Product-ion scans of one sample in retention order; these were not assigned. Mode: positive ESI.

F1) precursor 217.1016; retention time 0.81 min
83.0611 (5)
142.1275 (32)
173.0652 (16)
180.9612 (48)
181.0950 (39)
194.9486 (30)
198.1070 (20)
199.0972 (37)
215.1667 (36)
217.1024 (100)

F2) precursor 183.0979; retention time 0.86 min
100.0751 (20)
114.9562 (19)
116.9687 (17)
125.9853 (16)
156.1384 (16)
165.1279 (20)
169.0668 (14)
181.0094 (24)
181.0602 (16)
183.0943 (100)

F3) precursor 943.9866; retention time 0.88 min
562.9229 (23)
601.9594 (32)
630.8051 (32)
711.9777 (23)
751.4267 (27)
786.9678 (21)
887.1533 (27)
925.2753 (25)
940.3995 (20)
943.9804 (100)

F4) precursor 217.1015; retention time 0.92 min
130.0680 (35)
157.0872 (23)
162.0285 (3)
194.9483 (29)
197.1024 (18)
215.1344 (21)
217.1017 (100)

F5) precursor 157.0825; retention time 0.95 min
97.0656 (85)
106.9921 (100)
128.9355 (59)

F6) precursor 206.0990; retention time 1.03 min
115.0585 (54)
118.0694 (36)
130.0680 (38)
135.9415 (30)
144.0798 (31)
145.0873 (28)
146.0574 (32)
161.1190 (41)
188.0710 (100)
189.0796 (38)

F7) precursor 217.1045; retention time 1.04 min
144.0822 (28)
183.0959 (33)
201.1524 (31)
217.1050 (100)

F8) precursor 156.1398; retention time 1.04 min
113.9702 (89)
114.2020 (84)
115.0543 (92)
119.2789 (16)
154.0932 (100)

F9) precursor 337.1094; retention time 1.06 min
131.1166 (19)
146.0600 (18)
201.0057 (23)
219.2174 (26)
223.1304 (22)
295.1880 (23)
316.8586 (18)
335.1265 (19)
335.1775 (26)
337.1054 (100)

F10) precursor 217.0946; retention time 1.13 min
112.9907 (47)
142.0207 (52)
155.1451 (57)
171.0288 (54)
172.9970 (51)
197.0232 (100)
202.0002 (54)
205.0412 (63)
215.0879 (46)
215.2484 (51)

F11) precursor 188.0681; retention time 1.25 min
109.0670 (46)
117.0569 (49)
118.0686 (41)
129.9908 (44)
134.9409 (34)
146.0575 (48)
153.0868 (30)
169.0847 (42)
180.8807 (43)
188.0675 (100)

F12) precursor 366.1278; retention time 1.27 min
174.9028 (77)
183.1066 (87)
219.8425 (91)
282.6912 (100)
351.0329 (83)

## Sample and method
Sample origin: Homo sapiens
Acquired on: maXis
Preparation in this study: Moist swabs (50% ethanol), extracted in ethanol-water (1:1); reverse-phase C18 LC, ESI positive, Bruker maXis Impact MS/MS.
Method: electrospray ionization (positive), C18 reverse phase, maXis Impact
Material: skin swab
Clinical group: healthy
Extract: ethanol-water (1:1)
Title: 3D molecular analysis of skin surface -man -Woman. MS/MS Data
